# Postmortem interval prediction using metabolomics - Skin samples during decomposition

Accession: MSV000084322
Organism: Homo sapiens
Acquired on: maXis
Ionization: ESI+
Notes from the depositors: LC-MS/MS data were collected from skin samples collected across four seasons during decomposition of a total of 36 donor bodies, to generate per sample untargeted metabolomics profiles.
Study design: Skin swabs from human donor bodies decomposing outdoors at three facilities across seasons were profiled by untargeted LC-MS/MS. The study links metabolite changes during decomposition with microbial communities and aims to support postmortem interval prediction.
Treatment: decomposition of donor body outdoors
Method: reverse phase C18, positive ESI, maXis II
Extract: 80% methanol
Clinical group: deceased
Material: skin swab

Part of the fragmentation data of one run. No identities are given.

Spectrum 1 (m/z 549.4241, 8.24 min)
547.363 100
293.214 65
531.409 60
547.394 55
269.124 46
295.225 46
149.041 40
193.121 39
235.199 35
151.115 34
276.222 34
337.287 33
342.317 33
339.284 33
149.106 32
227.129 32
235.092 32
546.391 30
150.091 30
180.177 30
269.179 29
248.215 29

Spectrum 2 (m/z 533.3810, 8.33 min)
533.379 100
531.393 4
195.101 3
531.344 2
251.129 2
241.186 2
177.122 2
323.295 2
205.129 2
299.285 2
279.216 2
178.164 2
194.127 2
196.117 2
117.079 2
151.112 1
247.135 1
271.175 1
221.147 1
356.237 1
531.142 1
121.102 1

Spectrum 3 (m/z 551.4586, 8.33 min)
277.216 100
239.240 45
295.233 38
549.403 36
173.119 34
295.188 31
278.221 31
195.144 28
211.136 26
107.089 26
189.114 26
269.179 19
434.373 19
549.315 18
97.102 18
551.460 18
240.242 17
163.112 17
380.355 17
296.231 15
311.222 15
259.207 14

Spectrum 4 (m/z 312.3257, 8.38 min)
312.322 100
275.205 7
163.109 7
223.079 7
293.272 5
111.088 5
149.059 5
265.209 5
159.099 5
310.298 4
125.096 4
293.174 4
307.361 4
276.182 4
277.150 4
293.211 4
167.104 4
187.109 3
295.226 3
292.059 3
215.069 2
111.844 2

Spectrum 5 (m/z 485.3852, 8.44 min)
229.144 100
297.281 41
483.383 31
483.360 25
156.110 15
468.205 14
467.390 12
313.238 11
263.218 11
307.157 10
298.261 9
298.282 8
316.285 8
151.093 7
187.124 7
469.371 7
483.273 7
483.299 7
467.328 5
310.839 4
289.363 4
317.068 4

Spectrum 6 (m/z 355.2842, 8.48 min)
213.114 100
232.826 92
171.145 86
339.322 70
130.090 58
221.016 38
249.226 38
170.120 36
219.885 36

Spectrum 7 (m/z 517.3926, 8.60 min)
517.389 100
317.216 24
317.185 18
235.144 13
121.108 12
200.142 10
319.224 10
280.169 10
515.455 9
345.244 9
319.170 8
301.190 8
515.384 8
212.165 8
149.134 7
223.171 7
236.159 7
293.168 7
97.097 7
171.113 7
240.195 7
323.267 7

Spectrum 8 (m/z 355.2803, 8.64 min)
355.281 100
229.142 12
197.111 11
259.226 10
278.197 10
353.250 10
135.118 8
227.170 7
279.234 7
292.915 7
313.293 7
149.130 6
203.073 6
290.250 6
222.041 6
353.300 6
183.170 5
336.280 3
277.210 3
161.869 3
188.914 3
231.128 3

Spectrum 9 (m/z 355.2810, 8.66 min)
355.278 100
222.051 10
151.110 8
277.192 7
353.207 7
223.032 5
112.891 3
114.883 3
269.314 3
292.092 3
295.272 2

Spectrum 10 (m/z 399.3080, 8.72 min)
179.099 100
397.139 65
95.088 63
225.093 59
119.087 55
197.079 55
209.123 53
349.225 47
381.243 45
109.080 41
397.305 38
379.309 35
238.126 31
320.758 20
269.231 19
187.129 15
314.774 12

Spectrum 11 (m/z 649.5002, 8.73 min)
337.104 100
649.501 64
647.487 50
337.077 45
632.493 41
647.453 41
365.274 34
339.294 32
323.286 22
135.117 18
366.287 18
646.485 17
278.222 17
308.189 15
338.063 15
163.116 15
213.151 15
337.037 15
311.182 14
295.195 13
633.550 13
177.148 13

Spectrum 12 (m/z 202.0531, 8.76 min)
202.051 100
82.935 9
172.880 9
94.003 5

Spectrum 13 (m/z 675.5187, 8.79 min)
675.512 100
673.452 59
673.505 49
365.143 37
337.101 20
672.443 15
295.207 14
187.140 13
672.479 12
113.063 12
170.128 12
201.155 12
291.152 11
339.295 11
294.210 10
377.303 10
191.095 10
193.165 10
251.183 10
308.190 10
393.264 10
505.373 10

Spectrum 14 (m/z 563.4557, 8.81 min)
264.270 100
548.545 43
282.278 39
548.518 32
252.275 26
545.458 23
279.204 22
545.404 21
546.458 18
561.400 18
305.171 18
173.135 17
170.094 17
548.473 17
151.151 17
282.244 16
471.427 15
277.136 15
547.488 15
81.033 14
171.100 14
275.123 14

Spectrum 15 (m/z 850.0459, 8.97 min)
808.003 100
283.259 78
847.595 65
850.043 42
847.549 41
809.014 29
519.371 29
749.527 25
331.231 20
276.151 20
365.238 20
662.425 19
183.100 19
184.114 19
189.107 19
205.070 19
292.189 19
364.221 19
117.095 18
326.178 18
438.402 18
521.329 18

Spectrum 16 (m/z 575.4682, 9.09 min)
573.458 100
189.116 72
575.475 55
263.236 51
277.212 51
295.220 45
139.113 31
457.370 30
285.265 26
293.213 23
573.363 21
291.193 20
117.068 19
559.241 19
572.444 19
127.116 19
403.351 19
109.107 19
133.103 18
266.261 18
333.185 18
263.262 17

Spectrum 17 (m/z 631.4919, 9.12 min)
629.468 100
337.274 61
351.250 36
629.383 36
121.095 35
207.152 27
248.170 27
419.323 26
227.128 26
615.486 26
628.355 26
180.177 25
330.216 25
571.402 25
628.548 25
223.067 24
278.201 24
195.098 24
401.255 24
277.186 23
207.115 23
298.232 23

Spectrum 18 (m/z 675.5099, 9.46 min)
545.383 100
283.259 99
675.517 88
365.131 74
337.103 60
546.377 36
529.374 34
673.469 27
547.358 22
433.275 20
117.061 19
519.365 19
501.352 18
449.343 18
284.275 17
325.288 17
338.265 16
390.241 16
545.322 16
101.071 15
503.372 15
278.155 15

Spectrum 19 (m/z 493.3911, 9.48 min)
323.292 100
343.840 80
381.253 70
269.127 69
249.207 65
203.141 62
122.063 59
283.244 56
109.109 55
208.173 52
381.225 52
285.243 51
251.223 49
333.270 48
330.798 45
475.391 44
437.233 43
382.246 35
491.381 35
490.246 34
363.255 33
199.075 21

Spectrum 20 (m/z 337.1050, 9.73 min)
337.106 100
186.911 3
135.114 3
228.158 1
296.944 1
118.047 1
127.923 1

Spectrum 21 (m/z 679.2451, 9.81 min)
365.131 100
337.108 42
366.138 39
283.259 35
676.596 16
561.422 13
365.081 13
338.112 12
677.499 12
367.139 11
123.120 9
181.132 9
273.035 9
251.114 8
353.239 8
366.102 8
676.551 8
284.275 8
255.991 7
677.431 7
323.302 7
524.407 7

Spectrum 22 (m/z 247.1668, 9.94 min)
124.088 100
247.166 60
124.053 8
206.143 7
125.094 6
148.091 4
165.114 4
